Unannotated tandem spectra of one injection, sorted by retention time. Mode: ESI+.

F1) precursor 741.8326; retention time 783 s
719.4874 = 48
698.3703 = 53
697.9538 = 41
697.3575 = 512
696.3791 = 999
695.5093 = 81
658.2328 = 58
583.1903 = 53
453.0672 = 112
227.9776 = 44
224.0591 = 79
211.0211 = 44
209.9604 = 94

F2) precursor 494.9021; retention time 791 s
479.2587 = 104
477.3384 = 118
476.8980 = 85
463.0529 = 106
451.2755 = 106
450.1781 = 102
449.1811 = 212
448.1280 = 108
380.8969 = 149
379.2718 = 150
365.2503 = 126
327.0842 = 134
300.8988 = 126
298.1328 = 136
283.0185 = 153
271.1652 = 207
270.1734 = 999
269.7646 = 220
266.8972 = 72
244.0750 = 149
242.1020 = 132
238.9594 = 86

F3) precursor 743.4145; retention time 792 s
738.4486 = 395
737.4624 = 495
725.2411 = 359
696.3282 = 775
695.9895 = 367
679.3218 = 377
661.2682 = 320
641.3677 = 334
621.2914 = 339
554.6906 = 322
545.2006 = 385
525.7051 = 293
496.7719 = 316
471.0430 = 700
467.1006 = 407
453.1476 = 796
447.0813 = 336
438.1059 = 323
435.0811 = 353
409.0459 = 501
380.0384 = 500
311.1051 = 999

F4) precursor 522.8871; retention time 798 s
299.2214 = 283
298.2180 = 999
296.2020 = 49
271.2198 = 167
270.1727 = 947

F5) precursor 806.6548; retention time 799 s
647.2471 = 62
646.2109 = 229
645.2069 = 999
546.1183 = 93
545.1183 = 254
384.9820 = 143
383.9910 = 582
265.9722 = 74

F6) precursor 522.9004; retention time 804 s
507.2033 = 73
503.0853 = 60
299.1976 = 127
298.2026 = 999
271.1378 = 90
270.2038 = 642
268.1588 = 71

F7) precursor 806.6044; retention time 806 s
647.2911 = 131
646.2321 = 471
645.2310 = 999
546.0809 = 124
545.0738 = 369
401.9295 = 93
384.9503 = 192
383.9733 = 747
265.9586 = 44

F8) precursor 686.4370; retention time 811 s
684.8967 = 191
684.4880 = 241
684.3068 = 159
669.3787 = 999
668.3244 = 270
657.4261 = 218
656.3824 = 177
649.2159 = 373
642.9404 = 391
641.1852 = 345
640.3156 = 272
625.3760 = 210
619.5244 = 212
604.3658 = 459
590.2406 = 205
555.1466 = 177
519.5234 = 177
515.2972 = 249
477.1471 = 270
444.9598 = 155
303.0304 = 394
265.9595 = 173

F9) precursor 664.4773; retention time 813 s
662.4733 = 618
647.1370 = 370
646.3345 = 365
621.1529 = 423
615.2413 = 406
592.1780 = 999
587.5557 = 359
582.1465 = 274
563.2520 = 625
551.9926 = 352
551.2213 = 277
550.0073 = 318
549.2977 = 371
535.0264 = 422
492.2092 = 453
477.2454 = 281
476.9910 = 300
476.0533 = 333
451.0844 = 383
448.8720 = 292
406.1157 = 299
238.9597 = 289

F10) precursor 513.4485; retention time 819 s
495.0801 = 810
484.0666 = 668
479.1782 = 383
472.4629 = 999
472.0532 = 238
467.2401 = 229
458.0540 = 350
453.2741 = 739
449.1021 = 921
429.0344 = 570
413.9924 = 221
387.7724 = 234
387.0843 = 266
383.8656 = 299
306.2092 = 316
276.8967 = 210
256.0532 = 478
229.8618 = 296
228.9905 = 184
211.9905 = 616
169.9590 = 240
158.0218 = 423

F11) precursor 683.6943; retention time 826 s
667.4646 = 48
665.3351 = 110
664.4774 = 43
656.7878 = 60
656.4094 = 347
655.4310 = 999
651.0843 = 62
647.3356 = 52
640.1403 = 150
622.2093 = 74
587.1793 = 61
571.1470 = 43
513.2828 = 92
455.2357 = 75
402.9413 = 129
348.0146 = 140
347.0135 = 329
337.0844 = 65
328.8968 = 53
282.9590 = 52
196.8132 = 51
196.1155 = 51

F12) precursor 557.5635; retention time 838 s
541.1515 = 277
539.7558 = 312
539.3972 = 669
538.9853 = 97
527.1153 = 654
515.2166 = 539
513.2091 = 298
495.1462 = 269
493.3022 = 794
492.8545 = 121
475.0791 = 80
474.2714 = 376
472.0205 = 171
468.8658 = 460
458.0532 = 755
398.1055 = 48
375.0970 = 789
373.0530 = 400
371.0984 = 999
353.1159 = 838
326.9895 = 167
176.8357 = 528

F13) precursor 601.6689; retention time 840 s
585.3724 = 999
583.2851 = 586
582.1859 = 292
575.8344 = 566
555.2721 = 283
553.6473 = 213
545.3030 = 417
541.1229 = 879
519.1781 = 267
513.2716 = 345
489.0216 = 272
485.3030 = 351
475.3030 = 378
460.1156 = 357
442.0845 = 212
438.3658 = 332
418.0835 = 220
414.9767 = 821
375.0217 = 250
358.8964 = 227
341.1179 = 456
305.0839 = 208

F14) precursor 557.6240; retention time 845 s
541.1160 = 546
540.3744 = 320
539.8856 = 330
539.2061 = 664
522.4281 = 598
505.2716 = 353
495.0948 = 339
491.0528 = 383
478.5254 = 999
474.9006 = 341
465.9596 = 531
450.1806 = 504
429.1917 = 677
426.0840 = 314
382.0212 = 407
347.0525 = 322
326.2092 = 453
287.0223 = 388
283.0525 = 360
271.1467 = 518
218.9906 = 431
204.0531 = 690

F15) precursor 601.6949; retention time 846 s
585.2884 = 999
584.3030 = 419
583.0581 = 265
582.3430 = 591
557.2494 = 530
556.2410 = 240
543.2662 = 709
525.3971 = 360
520.8989 = 520
515.2095 = 502
485.1775 = 209
473.1671 = 277
447.1155 = 425
438.9596 = 362
433.0564 = 240
418.9905 = 371
389.0530 = 459
374.9792 = 420
350.9604 = 571
322.0533 = 480
300.0845 = 215
169.0210 = 274

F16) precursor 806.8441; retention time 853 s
647.3746 = 49
646.1829 = 228
645.2322 = 999
547.2095 = 77
545.0754 = 213
401.9787 = 45
384.9820 = 157
383.9258 = 382

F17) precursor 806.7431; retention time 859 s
646.2393 = 281
645.2393 = 999
546.1346 = 84
545.0992 = 183
402.0153 = 57
384.9679 = 165
383.9499 = 430

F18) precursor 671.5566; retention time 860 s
669.5220 = 566
655.4262 = 714
653.2616 = 488
642.3135 = 999
613.3978 = 402
611.3974 = 427
591.1162 = 686
589.5222 = 389
519.2547 = 970
515.2030 = 705
503.3344 = 749
475.9276 = 379
442.9591 = 330
430.0844 = 907
418.2722 = 518
362.9904 = 314
359.0219 = 650
354.8967 = 472
350.9593 = 648
334.9911 = 371
334.0526 = 474
328.8343 = 292

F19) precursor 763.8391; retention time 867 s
737.4977 = 730
728.4726 = 440
699.3493 = 451
690.8671 = 701
669.9283 = 489
663.4225 = 608
645.6514 = 528
640.8304 = 487
633.2780 = 563
583.6874 = 437
574.7800 = 478
525.1460 = 862
524.6647 = 451
505.1070 = 999
495.6780 = 508
467.0251 = 726
466.6779 = 478
447.0829 = 741
438.0499 = 932
409.7093 = 650
408.9929 = 436
308.9603 = 483

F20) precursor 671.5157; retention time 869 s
669.4612 = 940
654.2717 = 999
643.3048 = 717
626.2227 = 929
625.7427 = 560
625.2775 = 386
624.2094 = 410
585.3342 = 500
584.4594 = 417
552.3347 = 609
515.0536 = 589
497.2146 = 713
487.1767 = 431
482.9632 = 465
415.0221 = 503
413.0219 = 378
389.1135 = 748
382.2407 = 513
333.9280 = 512
284.0845 = 939
271.9905 = 431
220.9718 = 447

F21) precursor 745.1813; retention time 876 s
665.3570 = 182
664.3649 = 619
663.3532 = 999
608.4298 = 62
607.1820 = 71

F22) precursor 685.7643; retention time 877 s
670.3042 = 222
669.3503 = 403
667.3660 = 296
654.3311 = 325
654.1665 = 209
649.2462 = 245
641.2462 = 621
640.2929 = 999
639.3033 = 129
607.0222 = 134
554.1155 = 257
537.3195 = 245
523.3669 = 187
519.0859 = 454
515.1904 = 374
508.0849 = 832
477.2459 = 360
458.9590 = 193
436.9903 = 147
426.7103 = 183
374.0214 = 139
271.1706 = 325

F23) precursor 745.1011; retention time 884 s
676.8683 = 136
676.3972 = 64
665.4380 = 214
664.3220 = 999
663.4254 = 397
639.5278 = 55
621.3342 = 73
609.2277 = 139
608.2388 = 81
573.1779 = 57
571.1523 = 103
559.3660 = 47
518.1525 = 42
477.0850 = 60
461.0844 = 113
428.8064 = 70
358.8970 = 48

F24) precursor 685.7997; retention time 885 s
668.3287 = 530
655.4595 = 358
640.1624 = 411
611.3669 = 286
609.2715 = 292
604.1473 = 438
601.2103 = 216
557.4276 = 249
543.2720 = 254
527.8032 = 748
527.0287 = 514
498.1172 = 414
469.9283 = 305
444.7406 = 287
423.4906 = 257
388.8974 = 999
386.2744 = 237
372.0842 = 296
333.0532 = 233
330.9193 = 458
311.1470 = 304
296.9903 = 316

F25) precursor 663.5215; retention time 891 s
630.3342 = 96
608.4506 = 70
608.2349 = 221
607.2340 = 999
602.1470 = 96
580.9584 = 114
580.3109 = 161
552.1774 = 540
551.2467 = 482
550.8054 = 78
549.2777 = 346
543.0535 = 93
505.1469 = 74
495.9439 = 85
474.2092 = 116
470.7724 = 151
460.3034 = 84
436.9904 = 77
368.1779 = 92
336.1190 = 211
308.9150 = 81
217.9138 = 81

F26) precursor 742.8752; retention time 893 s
741.3030 = 78
664.3281 = 468
663.3279 = 999
608.2633 = 71
607.3741 = 160
563.1470 = 79
539.1473 = 96
513.4064 = 45
503.0842 = 97
455.0221 = 42
327.0530 = 64

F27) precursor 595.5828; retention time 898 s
578.4491 = 471
578.2090 = 302
577.0165 = 356
539.4286 = 138
537.0840 = 213
517.2764 = 192
516.6804 = 999
511.9912 = 180
469.2713 = 220
437.1107 = 278
426.2398 = 140
417.1783 = 421
399.0654 = 442
374.8980 = 152
367.1814 = 385
366.8966 = 185
312.1154 = 226
297.1153 = 188
283.0532 = 324
269.1780 = 444
243.9278 = 212
171.9592 = 280

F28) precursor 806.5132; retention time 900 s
783.8820 = 89
770.8353 = 70
762.3460 = 57
728.3344 = 92
725.1346 = 45
723.5526 = 46
690.3679 = 65
687.8655 = 52
662.4282 = 69
646.1968 = 348
645.1938 = 999
563.2020 = 47
545.1151 = 219
460.0224 = 45
402.9593 = 44
385.9619 = 60
384.9688 = 136
383.9848 = 618
265.9926 = 168
243.8966 = 46

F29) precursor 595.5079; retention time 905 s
593.3049 = 372
580.2092 = 411
579.2552 = 999
558.2407 = 270
553.3665 = 222
547.2675 = 495
539.2947 = 570
535.3016 = 300
523.2709 = 197
517.4599 = 917
515.0848 = 476
497.0210 = 280
470.1158 = 226
462.8989 = 508
374.9888 = 142
367.1464 = 459
355.0226 = 251
347.0222 = 375
309.2092 = 457
267.1157 = 314
259.2717 = 893
246.8969 = 306

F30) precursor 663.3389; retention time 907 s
661.3725 = 795
647.1039 = 379
630.3658 = 212
612.8029 = 216
607.3496 = 328
607.1315 = 613
582.3218 = 328
581.1714 = 223
580.1732 = 380
571.2725 = 192
551.1874 = 743
550.1647 = 406
549.1413 = 959
543.1785 = 272
527.3344 = 461
502.3342 = 256
501.1467 = 275
495.1358 = 246
468.1781 = 292
379.1781 = 216
353.9907 = 263
335.9099 = 999

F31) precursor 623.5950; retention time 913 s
621.6473 = 207
565.1155 = 355
564.3975 = 724
559.2711 = 245
543.0524 = 147
542.1196 = 222
541.1476 = 137
540.1158 = 353
530.1784 = 350
524.8657 = 192
519.3851 = 894
512.9590 = 176
482.9908 = 206
384.0844 = 999
365.0832 = 157
345.8969 = 527
341.2094 = 274
329.9609 = 607
286.9593 = 291
264.9595 = 560
226.9905 = 166
170.8653 = 303

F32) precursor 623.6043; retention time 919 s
607.8041 = 244
604.4834 = 222
587.4575 = 485
579.2361 = 123
578.3030 = 689
577.0239 = 149
565.4937 = 172
543.1467 = 223
541.2132 = 999
513.0215 = 197
493.0237 = 136
481.2122 = 138
469.3030 = 144
407.8055 = 215
395.0843 = 143
390.9223 = 410
383.0843 = 229
367.0559 = 272
348.8657 = 337
331.0213 = 163
272.9278 = 164
218.9286 = 323

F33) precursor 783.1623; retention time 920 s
728.4766 = 742
699.8344 = 303
698.8669 = 296
679.5867 = 323
603.3030 = 458
583.2695 = 684
582.2421 = 322
564.2096 = 287
561.2245 = 410
553.2505 = 999
525.7568 = 390
525.1783 = 512
504.8658 = 807
457.9986 = 652
444.9597 = 359
439.0529 = 328
437.0219 = 416
408.9905 = 624
380.1635 = 416
342.0531 = 495
272.8600 = 514
254.9591 = 274

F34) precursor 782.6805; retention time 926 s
737.5483 = 322
691.4590 = 337
642.3036 = 280
621.2933 = 342
614.4283 = 434
612.7737 = 337
611.9595 = 295
595.5854 = 276
582.2617 = 725
574.2404 = 355
545.5607 = 396
525.2141 = 362
524.3511 = 326
516.1155 = 260
505.3034 = 251
496.2252 = 999
487.1469 = 553
467.1785 = 470
447.0215 = 609
438.0090 = 720
389.1789 = 287
254.9595 = 277

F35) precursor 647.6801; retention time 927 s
629.5527 = 42
576.2723 = 54
568.2094 = 135
567.2550 = 94
567.0596 = 60
565.2146 = 44
559.1780 = 74
529.2474 = 82
528.2844 = 885
527.2114 = 999
479.2090 = 48
344.9595 = 41
321.0099 = 83
308.9400 = 51
215.0223 = 54

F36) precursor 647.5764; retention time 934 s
647.5841 = 43
611.5555 = 61
609.3658 = 57
603.2327 = 75
589.0843 = 63
565.1962 = 218
528.1942 = 539
527.2665 = 999
484.1892 = 70
483.3659 = 50
453.1158 = 47
447.2095 = 40
255.0843 = 63
249.9901 = 44
238.8656 = 42
236.9593 = 67
178.8973 = 45

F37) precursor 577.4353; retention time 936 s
575.3719 = 159
575.1483 = 217
559.2091 = 545
551.0532 = 400
515.1505 = 426
508.1811 = 141
506.0531 = 353
496.1714 = 879
467.2122 = 220
453.0555 = 380
417.0217 = 344
414.1470 = 286
405.1769 = 152
377.0534 = 209
320.9593 = 999
320.0529 = 790
294.0533 = 379
292.3029 = 324
264.9279 = 315
247.0522 = 263
238.9602 = 337
199.0528 = 372

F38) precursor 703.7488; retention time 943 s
702.1783 = 58
686.4741 = 86
645.2154 = 55
644.4280 = 92
634.3345 = 66
623.2258 = 114
622.5897 = 57
622.2809 = 53
621.3503 = 237
577.1781 = 115
570.2418 = 185
569.2840 = 999
525.5270 = 54
525.1473 = 78
518.2717 = 74
435.0844 = 93
419.9963 = 191
419.0264 = 56
418.8737 = 237
392.8655 = 59
362.9280 = 100
262.9883 = 121

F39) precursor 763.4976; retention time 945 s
725.4406 = 64
703.4193 = 61
684.4031 = 62
683.3896 = 306
682.3145 = 999
681.7718 = 87
681.3105 = 123
680.2551 = 97
619.3358 = 91

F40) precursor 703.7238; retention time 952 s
686.2766 = 356
685.2401 = 145
679.2401 = 348
649.3040 = 229
641.6139 = 130
635.4603 = 688
625.2093 = 497
621.4275 = 195
579.3984 = 207
570.3027 = 262
569.2919 = 216
558.1473 = 152
545.3962 = 333
541.1509 = 313
515.1776 = 350
501.1128 = 882
486.9460 = 293
462.1164 = 999
418.9801 = 548
383.0693 = 496
368.1039 = 312
350.0092 = 368

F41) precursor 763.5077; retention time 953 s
747.2385 = 249
724.7723 = 561
719.3741 = 759
718.4170 = 185
703.2704 = 283
684.4573 = 244
683.5167 = 93
593.2092 = 159
584.1472 = 909
579.2411 = 472
575.3026 = 575
563.3870 = 999
534.2609 = 57
487.2406 = 658
288.9597 = 821

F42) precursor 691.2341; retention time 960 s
689.6230 = 50
689.3350 = 112
630.1477 = 46
609.1784 = 99
603.1536 = 68
573.2719 = 107
572.1869 = 384
571.3004 = 999
528.0217 = 46
483.0839 = 79
282.8777 = 76

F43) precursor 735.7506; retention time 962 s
654.2916 = 103
618.3477 = 47
617.3634 = 161
616.3853 = 325
615.3652 = 999
571.1580 = 45

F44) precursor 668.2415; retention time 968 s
589.2607 = 75
588.2821 = 242
587.3296 = 999
586.2825 = 316

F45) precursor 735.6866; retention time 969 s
654.3154 = 121
616.3943 = 259
615.3347 = 999
456.1643 = 75

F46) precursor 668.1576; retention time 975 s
649.4283 = 251
641.3373 = 150
598.2101 = 198
597.2094 = 119
596.1158 = 117
588.5869 = 146
587.3898 = 999
586.3323 = 221
583.2715 = 140
553.1984 = 119
542.2714 = 101
513.0217 = 117
497.4607 = 197
469.2090 = 109
455.2088 = 127
430.0224 = 105
418.9817 = 285
390.9905 = 160
354.9281 = 137
353.1781 = 149
338.9592 = 91
270.9081 = 109

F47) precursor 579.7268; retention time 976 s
561.3189 = 570
550.3345 = 999
547.4582 = 152
535.0908 = 922
524.1455 = 169
523.1148 = 144
500.0215 = 495
499.0852 = 507
489.2401 = 361
468.6783 = 618
466.8676 = 358
447.1779 = 412
433.0541 = 407
430.9285 = 855
356.9905 = 677
348.1777 = 234
341.1453 = 135
323.0533 = 368
314.8655 = 751
308.9905 = 389
235.9595 = 581
230.0218 = 547

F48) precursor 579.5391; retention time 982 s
561.1475 = 168
560.4282 = 907
544.2091 = 532
535.3946 = 999
526.6161 = 288
517.9894 = 116
517.1156 = 162
511.5547 = 198
498.9594 = 685
496.1780 = 387
463.0842 = 280
420.0216 = 78
409.0208 = 102
352.9279 = 164
297.1160 = 68
288.7717 = 146
282.8344 = 631
273.0169 = 68
266.9268 = 106
245.9586 = 392
243.0217 = 185
186.1158 = 468

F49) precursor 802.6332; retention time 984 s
795.4409 = 406
784.3985 = 499
739.0970 = 563
737.5536 = 278
735.3756 = 413
728.4073 = 868
719.9561 = 655
681.3658 = 348
680.4153 = 271
642.1156 = 469
641.4592 = 345
632.3344 = 551
612.8372 = 924
611.7415 = 617
603.8040 = 352
554.2913 = 660
545.2674 = 356
467.1263 = 999
466.0360 = 532
446.9977 = 522
439.1804 = 294
285.9600 = 306

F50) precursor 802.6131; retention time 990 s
784.3125 = 361
778.4293 = 486
777.4396 = 644
725.4592 = 509
699.5045 = 585
698.9229 = 585
669.8030 = 666
659.3976 = 388
633.3973 = 657
621.3657 = 350
612.3346 = 358
582.3032 = 599
563.0667 = 772
561.3030 = 429
553.2014 = 999
547.2720 = 353
525.1785 = 700
497.6796 = 500
497.2093 = 355
467.1120 = 985
438.0380 = 943
389.9606 = 484

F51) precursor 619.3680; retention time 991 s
617.3582 = 999
603.0804 = 173
561.0878 = 182
559.3989 = 125
546.1779 = 100
537.8035 = 140
537.1619 = 131
532.3035 = 88
515.3344 = 189
499.3340 = 181
490.8040 = 84
477.0533 = 115
470.9931 = 200
462.9906 = 98
437.0215 = 229
404.0532 = 90
396.1155 = 199
292.9906 = 144
291.0346 = 193
281.0538 = 230
277.1151 = 79
269.0541 = 204

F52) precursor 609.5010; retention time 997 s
593.4910 = 622
590.0834 = 163
573.1472 = 708
565.2622 = 718
563.3016 = 75
547.1724 = 999
541.2084 = 290
537.2706 = 209
535.4274 = 763
532.5204 = 131
527.9597 = 130
527.0234 = 311
526.0687 = 405
525.8665 = 662
440.8348 = 377
427.0533 = 128
367.0048 = 427
310.1458 = 196
277.8668 = 324
228.7931 = 290
226.8965 = 475
224.9594 = 311

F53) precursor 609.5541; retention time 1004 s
593.1799 = 385
567.2483 = 220
550.7722 = 338
544.2042 = 43
538.2702 = 141
527.3125 = 49
527.1226 = 473
525.9785 = 221
497.1114 = 49
487.1160 = 456
468.9908 = 258
455.1776 = 135
430.0522 = 165
380.9906 = 214
368.1812 = 999
324.9901 = 72
308.9592 = 164
283.1813 = 259
282.9589 = 77
235.0219 = 197
227.7670 = 66

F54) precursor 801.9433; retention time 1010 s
796.4850 = 370
784.2762 = 710
738.5449 = 502
737.4698 = 554
678.4310 = 422
670.4536 = 410
613.2742 = 378
603.3070 = 400
583.3030 = 460
582.2405 = 561
574.2114 = 492
563.0844 = 426
553.1881 = 999
524.1156 = 426
505.1043 = 879
495.1779 = 420
448.0840 = 602
408.9911 = 582
379.8966 = 404
344.1479 = 641
342.0471 = 497
338.0842 = 516

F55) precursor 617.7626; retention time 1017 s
601.4290 = 226
600.4287 = 379
587.3033 = 341
582.1957 = 484
572.0848 = 204
571.3967 = 246
559.1156 = 141
554.3655 = 298
537.1107 = 999
535.8969 = 898
535.1445 = 360
534.5535 = 231
532.3362 = 187
438.6779 = 403
436.8654 = 190
390.9904 = 210
361.2116 = 345
354.9904 = 204
339.1301 = 418
335.1155 = 447
310.0532 = 298
200.9909 = 235

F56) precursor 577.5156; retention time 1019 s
559.1010 = 523
558.5336 = 237
541.8661 = 150
541.2405 = 105
533.2720 = 188
505.1708 = 293
496.9491 = 152
496.3663 = 100
495.0140 = 369
491.9591 = 137
476.9303 = 106
474.0249 = 125
368.0601 = 179
367.7093 = 106
335.9910 = 125
306.9596 = 114
296.9594 = 102
277.1525 = 183
265.1237 = 999
247.0537 = 135
227.0841 = 238
196.1481 = 141

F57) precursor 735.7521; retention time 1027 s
717.5868 = 73
716.9899 = 104
716.2325 = 149
715.7375 = 85
715.2404 = 128
714.8300 = 185
714.3929 = 105
713.9468 = 280
713.5743 = 189
713.2060 = 249
712.4319 = 175
711.8730 = 80
695.0999 = 199
694.9052 = 197
694.2225 = 144
694.0580 = 999
693.4913 = 94
693.2398 = 55
654.3073 = 90
594.1271 = 61
576.0554 = 60
295.0162 = 59

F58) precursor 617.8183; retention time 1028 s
601.2942 = 999
600.1475 = 97
598.2533 = 311
574.8662 = 145
571.2715 = 143
558.9352 = 221
557.2089 = 140
537.1204 = 420
535.0887 = 181
534.0898 = 123
531.9307 = 98
521.2483 = 90
521.0647 = 475
499.2634 = 236
492.3058 = 275
408.7417 = 587
397.0528 = 202
345.1457 = 88
336.8029 = 265
305.0535 = 183
240.8964 = 219
226.8965 = 175

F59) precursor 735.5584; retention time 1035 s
718.6569 = 92
717.0190 = 114
716.2276 = 70
715.7819 = 109
715.1765 = 113
714.9560 = 92
714.7112 = 112
714.4197 = 175
714.2115 = 202
713.9378 = 320
713.3040 = 158
713.0164 = 264
712.4037 = 89
695.0848 = 358
694.0893 = 999
693.5714 = 270
692.8110 = 112
592.5003 = 182
575.1190 = 76
476.9936 = 123
421.1649 = 130
295.0761 = 159

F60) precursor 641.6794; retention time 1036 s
581.1392 = 235
580.7722 = 61
529.7092 = 54
523.1562 = 121
522.1838 = 440
521.2068 = 999
488.9279 = 59
461.2059 = 58
428.0529 = 40
402.9906 = 92
339.2403 = 44
196.0216 = 57

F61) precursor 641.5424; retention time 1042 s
637.3965 = 56
620.6161 = 98
582.2004 = 209
581.0710 = 222
562.2729 = 106
558.2805 = 122
523.1442 = 216
522.2540 = 772
521.1628 = 999
507.1591 = 63
502.0221 = 98
499.9913 = 163
494.9909 = 71
468.4279 = 102
415.9315 = 51
415.7404 = 41
414.8968 = 154
362.0532 = 111
340.1779 = 68
300.1191 = 52
195.8343 = 54
194.1148 = 44

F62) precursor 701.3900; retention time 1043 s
674.1998 = 342
653.6955 = 332
653.0280 = 178
643.4969 = 160
643.1782 = 132
642.0531 = 125
640.1472 = 257
638.5635 = 131
637.7961 = 378
622.8079 = 177
619.1161 = 198
579.0533 = 139
538.8372 = 191
528.1161 = 139
522.1737 = 266
521.1885 = 999
477.1470 = 137
423.1781 = 193
421.2953 = 178
336.8346 = 227
316.9908 = 146
246.1153 = 165

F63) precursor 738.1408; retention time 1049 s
721.1395 = 219
717.9646 = 199
717.4572 = 133
716.6094 = 130
716.3842 = 272
715.3762 = 154
715.1497 = 341
697.2087 = 171
696.5104 = 160
696.1224 = 293
695.9316 = 147
695.7161 = 444
694.5894 = 133
577.2490 = 143
576.3759 = 303
560.4937 = 367
559.3759 = 187
558.4276 = 999
427.4280 = 130
421.1221 = 119
277.1265 = 139
276.0976 = 328

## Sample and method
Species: Fungi
Acquired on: amaZon X
Preparation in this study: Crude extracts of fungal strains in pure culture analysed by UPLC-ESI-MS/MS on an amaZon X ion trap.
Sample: material: crude extract of pure fungal culture; setting: root endosphere isolate; method: UPLC-ESI-MS/MS, amaZon X
Data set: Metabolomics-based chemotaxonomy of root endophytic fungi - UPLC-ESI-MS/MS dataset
